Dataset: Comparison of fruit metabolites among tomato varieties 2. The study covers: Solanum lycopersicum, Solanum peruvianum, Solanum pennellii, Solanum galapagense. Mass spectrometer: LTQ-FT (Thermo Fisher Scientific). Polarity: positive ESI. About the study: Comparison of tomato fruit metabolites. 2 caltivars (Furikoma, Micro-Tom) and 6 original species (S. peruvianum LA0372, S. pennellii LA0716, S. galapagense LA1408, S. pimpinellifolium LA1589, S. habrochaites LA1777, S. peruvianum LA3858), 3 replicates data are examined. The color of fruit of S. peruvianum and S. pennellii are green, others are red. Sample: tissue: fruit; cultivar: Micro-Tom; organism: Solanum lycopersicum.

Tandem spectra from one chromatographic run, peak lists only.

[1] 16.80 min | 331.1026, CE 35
313.0748=100
211.0849=31
235.0983=30
277.0674=25
295.0170=21
265.0518=10
242.0918=9
193.1467=3
169.1687=2
247.0851=1

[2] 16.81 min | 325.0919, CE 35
163.0403=100
268.1573=30
181.1313=22
307.0949=9
269.1698=8
145.1341=3
288.9546=2

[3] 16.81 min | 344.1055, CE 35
276.0846=100
326.1963=40
299.1079=35
298.0720=17
334.9114=14
308.1540=11
316.0549=10
297.0307=8
211.1196=7
327.2104=4
228.8509=4
280.0085=4
182.0918=4
281.0746=4
245.0804=3
270.1162=3
283.2703=3
278.1076=3

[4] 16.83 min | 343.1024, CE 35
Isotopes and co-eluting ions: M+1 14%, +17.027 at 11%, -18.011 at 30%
325.0624=100
297.1055=87
298.1166=73
324.3898=32
163.0913=22
279.2571=9
275.1080=7
296.2010=7
334.3219=6
283.2763=6
181.1393=6
299.0613=6
243.2195=5
325.8327=5
255.9202=5
183.9965=5
229.2695=4
292.8706=4

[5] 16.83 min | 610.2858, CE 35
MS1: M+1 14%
398.2697=100
449.2706=98
448.3442=53
397.3299=48
578.3161=39
366.2377=15
195.1895=13
369.2990=12
437.2733=11
365.2058=8
436.2550=8
236.1848=7
196.1262=6
593.2836=6
592.1622=5
368.2923=5
237.2017=4
577.5969=4

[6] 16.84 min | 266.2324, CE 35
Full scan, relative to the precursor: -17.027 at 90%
238.0350=100
202.1013=65
247.9473=33
195.1054=21
165.9926=14
239.0480=13
119.0622=12
249.2600=11
223.0541=8
178.1593=8
174.7928=7
207.1283=6
173.9697=6
203.1284=6
167.0635=5
250.9400=5
222.1388=5
120.1622=5

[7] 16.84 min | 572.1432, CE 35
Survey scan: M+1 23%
289.0961=100
450.9521=9
542.4813=3
409.9023=2
433.1121=1

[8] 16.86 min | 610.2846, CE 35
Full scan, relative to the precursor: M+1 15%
449.1769=100
398.2330=90
397.2881=56
448.1545=48
578.2237=40
437.1603=14
195.1208=13
366.3105=12
369.3054=10
436.1544=9
196.0449=7
236.1544=7
365.1895=7
368.4473=6
435.4119=4
237.2072=4
349.2592=3
593.1924=2

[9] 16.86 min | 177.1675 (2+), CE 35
168.7189=100
203.2476=20
151.2101=11
160.2628=2

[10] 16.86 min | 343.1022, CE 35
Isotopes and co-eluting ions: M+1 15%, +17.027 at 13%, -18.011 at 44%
298.1840=100
325.1517=43
297.1323=29
299.1636=28
314.3792=16
184.1577=16
282.2087=16
256.1872=14
163.1393=10
285.0627=8
224.1313=7
288.9966=6
180.9849=6
143.0786=5
315.3809=5
275.1829=5
280.1711=5
254.0975=4

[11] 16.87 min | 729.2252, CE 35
670.4242=100
671.8662=84
575.5970=59
580.8432=54
605.3332=49
618.1530=48
567.2970=47
560.7773=45
491.3766=45
216.9120=44
714.4435=43
429.2173=33
597.0335=32
635.9681=32
493.3951=32
608.0904=30
453.3542=27
387.1454=26

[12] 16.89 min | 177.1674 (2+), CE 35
168.6990=100
203.2675=20
151.1962=12
160.2260=2

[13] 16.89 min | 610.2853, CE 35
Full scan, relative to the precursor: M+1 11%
398.2616=100
449.3079=98
397.2548=43
448.2523=43
578.2537=33
366.2365=16
195.0725=15
437.2578=12
369.2422=11
365.2377=8
236.1738=8
436.1450=7
368.1509=6
196.1093=5
592.1967=4
414.3392=4
174.1446=3
593.2767=3

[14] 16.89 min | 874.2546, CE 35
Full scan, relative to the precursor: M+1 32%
580.0018=100
308.0935=88
742.0252=70
602.0606=22
470.1657=22
440.1750=13
744.9037=8
273.2485=7
855.9836=7
450.7844=7
341.2155=6
434.9600=5
473.0363=5
289.1668=4
723.9194=3
799.2027=3
711.9750=3
693.8743=3

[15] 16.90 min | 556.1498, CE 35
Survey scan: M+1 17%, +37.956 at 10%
273.0593=100
434.9164=47
314.9574=3
393.8636=1

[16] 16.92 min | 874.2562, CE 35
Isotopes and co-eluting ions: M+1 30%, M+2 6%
580.0605=100
308.0930=94
741.9723=66
602.1454=26
470.0785=22
440.0284=16
273.1986=9
745.0176=9
450.8342=7
473.1832=6
711.9638=5
856.1972=5
289.0011=4
341.1697=4
311.1424=4
584.1322=3
613.0607=3
412.2409=3

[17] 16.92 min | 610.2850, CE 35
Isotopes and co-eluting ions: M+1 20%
398.2698=100
449.2587=90
397.2439=49
448.2723=49
578.2263=33
195.1876=14
366.2432=13
437.2097=12
369.2725=11
368.1882=8
365.3483=8
236.2097=8
436.1574=6
196.0892=6
592.2286=5
237.2822=3
593.2177=3
337.2617=3

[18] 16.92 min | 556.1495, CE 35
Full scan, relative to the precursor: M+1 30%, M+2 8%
273.0829=100
434.8760=44
314.9296=3

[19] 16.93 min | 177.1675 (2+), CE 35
168.6913=100
203.2428=18
151.1789=13
160.3039=2

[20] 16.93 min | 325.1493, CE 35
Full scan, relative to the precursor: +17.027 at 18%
163.0765=100
181.1145=25
268.1594=23
269.2108=12
307.1085=3
145.1138=3
308.0981=3
288.8436=2

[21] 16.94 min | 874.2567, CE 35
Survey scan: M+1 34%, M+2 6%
580.0515=100
308.1550=87
742.0571=63
470.1468=25
602.0255=23
440.1375=16
741.4376=9
744.9471=8
450.9178=8
341.1345=7
273.0850=6
724.1392=5
856.0803=5
473.0966=5
712.1065=4
435.1884=3
584.0306=3
505.1054=3

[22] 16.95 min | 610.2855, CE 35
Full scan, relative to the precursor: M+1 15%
449.2065=100
398.2111=96
397.2048=46
448.1682=44
578.2914=37
366.2694=14
195.1578=14
437.2377=13
369.1901=12
365.2426=8
236.1825=7
368.0881=6
436.2013=6
592.2137=4
237.2720=4
196.2093=4
435.3240=3
593.2963=3

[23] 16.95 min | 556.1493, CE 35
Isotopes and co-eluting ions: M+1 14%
273.0840=100
434.9282=27
315.0739=2
393.8455=2

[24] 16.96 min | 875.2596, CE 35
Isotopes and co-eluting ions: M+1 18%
308.1261=100
580.9427=98
743.0662=80
309.2113=50
579.9583=50
742.3967=40
603.0368=24
470.0762=20
471.0812=17
745.8648=17
602.0703=15
441.1936=13
856.9288=11
440.1158=10
451.9383=9
450.9010=8
340.7865=8
273.2623=7

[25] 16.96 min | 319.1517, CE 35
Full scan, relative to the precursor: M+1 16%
277.1718=100
284.1007=68
302.1909=19
301.1599=16
259.1642=2
234.2797=2

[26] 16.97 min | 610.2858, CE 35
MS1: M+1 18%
398.3364=100
449.1826=95
397.1985=53
448.1588=43
578.2953=38
195.0950=16
366.2837=15
437.1577=12
436.1281=8
369.3212=8
365.2773=7
236.2649=6
592.3412=5
237.2264=5
196.2462=5
368.3094=5
593.3706=4
367.4241=3

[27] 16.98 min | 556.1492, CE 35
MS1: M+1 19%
273.1212=100
434.9105=10
393.9246=2
315.0601=1

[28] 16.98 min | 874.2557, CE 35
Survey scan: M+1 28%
579.9622=100
308.1324=95
742.0560=75
602.1566=27
470.0970=21
440.2332=16
450.9379=13
745.0674=9
273.1548=8
473.0958=8
855.9741=7
711.9761=7
341.1882=5
289.1016=4
724.1552=4
435.0709=4
412.2783=4
612.9266=3

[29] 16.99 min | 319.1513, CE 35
277.1075=100
284.1665=69
301.1551=16
302.1138=16
259.2630=2
234.2310=1

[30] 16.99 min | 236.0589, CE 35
86.1098=100
217.9178=28
189.9886=9
166.1158=4
188.0789=4

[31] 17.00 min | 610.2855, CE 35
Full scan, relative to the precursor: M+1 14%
398.2575=100
449.2605=84
448.2242=46
397.2402=44
578.2383=41
195.1108=14
366.2153=13
437.2515=10
369.3275=10
236.2593=7
436.2220=6
365.2661=6
196.1913=5
592.5240=5
368.3904=5
174.1248=3
435.2098=3
434.1592=3

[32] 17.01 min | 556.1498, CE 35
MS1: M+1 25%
273.0711=100
435.0796=7
393.8757=2
315.0122=1

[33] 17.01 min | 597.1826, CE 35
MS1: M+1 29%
459.1193=100
561.0500=92
525.0699=54
578.9521=39
542.9777=23
477.1139=16
483.1301=13
513.0311=6
441.0711=6
447.0777=4
429.2205=3
507.0707=3
339.0297=2
380.9875=2
423.1094=2
405.0560=2
417.0043=1
411.0891=1

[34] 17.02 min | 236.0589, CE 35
86.1109=100
217.9011=37
190.0787=13
188.1178=5
166.0760=4
219.0546=2

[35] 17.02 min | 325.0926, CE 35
163.0744=100
268.1902=59
181.0325=27
269.2753=12
145.1571=3
307.1195=2
212.0719=2
288.7977=1

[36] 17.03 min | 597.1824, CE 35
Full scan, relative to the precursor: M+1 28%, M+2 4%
560.9393=100
459.0917=98
525.1212=50
578.9039=36
543.1514=21
476.9471=20
483.1391=10
512.9677=7
441.0148=6
429.2088=3
507.0462=3
447.0509=2
339.2534=2
405.1516=2
422.9908=2
435.0082=1
542.5447=1
381.1130=1

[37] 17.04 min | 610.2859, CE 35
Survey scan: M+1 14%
398.2181=100
449.2492=98
397.2026=51
448.1624=46
578.2405=38
437.2366=16
195.1393=13
366.3076=13
369.2831=10
196.1368=8
436.1159=7
368.3270=6
236.2946=6
592.2715=5
365.2743=4
593.3235=4
237.1552=4
435.1609=3

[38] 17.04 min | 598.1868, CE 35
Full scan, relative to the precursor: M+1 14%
460.0605=100
562.1172=72
526.0446=52
580.1516=33
544.1160=28
484.2205=19
579.5381=17
458.9387=16
477.9958=15
435.8630=9
483.4780=7
507.7919=6
412.1732=6
469.0537=6
589.8652=5
424.1636=5
442.4650=4
386.1614=4

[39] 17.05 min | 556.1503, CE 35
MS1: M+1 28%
273.0710=100
434.9589=12
393.9542=7
284.1124=1
315.0927=1
417.1138=1

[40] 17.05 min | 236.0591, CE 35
86.1228=100
217.9206=23
190.0498=7
166.1036=6
188.1090=3

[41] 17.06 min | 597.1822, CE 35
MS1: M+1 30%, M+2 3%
560.9532=100
459.0039=95
525.0306=52
578.8660=35
543.1183=22
477.0233=16
483.1503=11
441.0761=7
513.0117=7
447.0885=4
507.0942=3
405.1777=3
429.0858=3
339.1191=3
423.0378=2
381.1610=2
417.0906=1
411.0579=1

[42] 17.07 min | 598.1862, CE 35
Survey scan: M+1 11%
460.0046=100
562.1324=83
525.9894=56
579.9946=36
543.7413=33
448.2253=19
477.9990=15
484.1685=14
394.0851=7
458.8950=7
514.1484=7
405.1682=7
411.9457=6
441.2064=5
395.8245=5
544.4566=4
436.1042=4
465.8159=4

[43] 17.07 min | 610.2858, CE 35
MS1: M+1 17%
449.1804=100
398.1944=92
397.2026=50
448.1627=50
578.2877=43
437.2396=12
195.0106=11
366.3360=11
369.2575=9
236.2609=9
365.3405=9
196.1402=8
436.0876=7
368.1888=6
592.2957=5
237.2396=5
593.3909=3
337.2930=3

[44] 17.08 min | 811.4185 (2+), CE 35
737.1266=100
680.2545=47
788.7475=20
1165.5002=17
736.3812=17
681.0082=15
666.2341=13
722.8557=12
793.6375=12
1066.5930=8
1222.4514=8
1164.5017=7
995.4286=6
1166.6108=5
723.4619=4
802.0291=4
788.0119=3
666.9791=3

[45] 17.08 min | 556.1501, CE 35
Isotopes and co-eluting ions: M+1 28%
273.1252=100
393.9158=20
434.9539=19
284.1719=5
417.0977=2
314.9574=2

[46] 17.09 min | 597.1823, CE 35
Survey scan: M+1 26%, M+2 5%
560.9752=100
459.0508=97
525.0274=53
578.8355=34
543.2090=21
476.9365=20
483.1042=9
513.0169=8
441.1844=6
447.1263=4
507.0827=4
339.1549=3
429.1565=3
423.0745=2
542.6069=2
405.2142=2
381.1995=1
410.9094=1

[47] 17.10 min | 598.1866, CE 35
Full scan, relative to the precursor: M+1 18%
561.9280=100
460.0463=86
526.0959=56
580.1041=39
458.9927=25
564.7632=21
478.0240=19
567.1390=19
544.1578=16
484.0477=9
475.0916=8
385.1082=7
442.1154=7
496.0170=7
437.5228=6
436.2148=6
386.1711=5
435.3475=5

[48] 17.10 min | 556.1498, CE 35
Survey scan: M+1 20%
273.1091=100
393.8844=25
434.8867=21
284.0594=6
417.1409=2
315.1933=1

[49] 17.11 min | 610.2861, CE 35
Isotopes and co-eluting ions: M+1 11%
449.2047=100
398.2172=98
397.2021=49
448.1661=49
578.2385=38
195.0710=14
366.2416=11
437.1339=11
369.2565=10
236.2403=8
368.2045=7
196.1540=7
436.1356=6
365.3077=6
592.4495=5
237.2061=5
593.3799=4
435.1753=3

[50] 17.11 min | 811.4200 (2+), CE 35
737.0722=100
680.2946=51
736.4158=23
788.5005=20
1165.5293=18
723.1986=16
680.9821=11
666.5031=10
793.6224=10
1164.4939=8
1222.5647=7
728.1139=6
1066.4543=6
1166.5181=6
1065.4266=4
787.8565=4
995.4360=3
1223.6107=3

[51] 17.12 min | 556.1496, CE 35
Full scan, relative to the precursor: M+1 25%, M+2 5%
273.1000=100
434.8932=23
393.9276=23
284.1649=6
417.1454=1

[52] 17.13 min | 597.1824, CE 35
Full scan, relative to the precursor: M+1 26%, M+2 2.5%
459.0399=100
560.9793=89
525.0914=53
578.9763=28
543.0271=26
476.9715=20
483.0977=12
441.0852=8
512.9684=6
447.2001=4
578.2964=3
339.1722=3
423.1873=3
429.0945=3
507.1077=2
405.2257=2
410.9647=1
417.1459=1

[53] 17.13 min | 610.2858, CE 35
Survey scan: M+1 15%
398.3192=100
449.1933=99
448.2008=54
397.2620=50
578.2856=33
195.1751=14
437.1799=14
366.3334=13
369.3188=10
365.3050=7
196.2318=7
436.1655=7
236.1466=6
592.2422=5
368.2150=5
593.3212=3
237.2932=3
224.2661=3

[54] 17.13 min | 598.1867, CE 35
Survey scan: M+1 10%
562.1083=100
460.2073=99
526.0276=78
459.5431=46
579.9876=43
477.9386=36
543.9871=29
436.1768=9
426.6965=7
438.1213=6
514.2130=5
437.3499=5
441.1364=4
448.2478=4
469.2428=4
423.2870=3
385.3164=3
386.3258=3

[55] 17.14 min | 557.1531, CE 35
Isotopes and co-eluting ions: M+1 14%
274.0798=100
273.0727=89
436.0435=36
434.9598=20
394.9829=20
393.8470=9
284.1144=5
285.2705=3
418.0729=2
416.9911=2
316.0513=1
513.7543=1
376.3226=1
545.0178=1
400.2488=1

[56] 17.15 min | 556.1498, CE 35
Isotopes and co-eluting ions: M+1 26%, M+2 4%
273.0652=100
434.8718=25
393.8668=23
284.0521=5
417.0388=1
315.0855=1

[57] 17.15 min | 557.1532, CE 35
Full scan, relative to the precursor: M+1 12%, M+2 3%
274.1970=100
273.1336=73
436.0584=45
394.9458=17
435.0510=13
393.9028=5
418.0886=3
285.1911=3
376.2903=2
539.1422=2
513.6118=2
284.1291=1

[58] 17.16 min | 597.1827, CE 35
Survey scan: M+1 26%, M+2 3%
459.0955=100
561.1315=86
525.0243=54
578.7522=45
543.1083=26
477.0709=18
560.4746=16
483.1885=13
441.0339=12
435.1459=10
434.4249=6
513.0514=4
507.0947=4
417.1480=3
447.0510=3
429.2650=3
405.1382=2
321.2224=2

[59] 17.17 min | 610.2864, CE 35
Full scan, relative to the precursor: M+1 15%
398.2258=100
449.2733=97
448.1949=50
397.2202=45
578.3754=33
195.0560=14
366.2654=14
437.1863=13
577.7690=10
236.2473=10
196.0989=8
369.2589=7
368.2183=7
365.3297=6
436.1060=6
592.3463=6
237.2452=4
593.3691=4

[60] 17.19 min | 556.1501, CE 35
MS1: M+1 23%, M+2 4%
273.0547=100
434.8720=28
393.8630=25
284.0616=7
315.0802=2
417.0640=1
399.1900=1
